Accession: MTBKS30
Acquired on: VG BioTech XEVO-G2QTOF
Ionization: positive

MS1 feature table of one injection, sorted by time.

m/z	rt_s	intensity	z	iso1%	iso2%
1091.447	50	3.1e2	-	-	-
1302.396	50	6.7e2	-	-	-
1134.463	50	5.8e2	-	-	-
1301.404	50	5.1e2	-	-	-
1175.441	50	5.1e2	-	-	-
1469.287	50	4.1e2	-	-	-
1050.541	50	3.2e2	-	-	-
1008.518	50	3.0e2	-	-	-
712.676	50	7.4e2	-	-	-
1131.492	50	4.7e2	-	-	-
461.777	50	3.7e2	-	-	-
571.766	50	7.0e2	-	-	-
798.620	50	4.8e2	-	-	-
380.066	50	4.3e2	-	-	-
249.044	50	4.2e2	-	-	-
1006.527	50	4.1e2	-	-	-
487.799	50	7.0e2	-	-	-
517.821	50	3.4e2	-	-	-
585.769	50	5.0e2	-	-	-
519.811	50	3.9e2	-	-	-
623.899	50	3.8e2	-	-	-
489.798	50	3.4e2	-	-	-
603.776	50	6.5e2	-	-	-
499.795	50	3.3e2	-	-	-
415.837	50	3.1e2	-	-	-
235.912	50	8.0e2	-	-	-
583.760	50	5.0e2	-	-	-
499.801	50	3.7e2	-	-	-
642.798	50	3.6e2	-	-	-
644.794	50	3.4e2	-	-	-
292.938	50	3.3e2	-	-	-
333.887	51	8.6e2	-	-	-
183.961	51	8.4e2	-	-	-
585.783	51	4.5e2	-	-	-
376.902	51	3.1e2	-	-	-
105.110	51	8.7e2	-	-	-
321.870	51	3.4e2	-	-	-
207.208	51	5.5e2	-	-	-
365.987	51	4.1e2	-	-	-
374.904	51	3.9e2	-	-	-
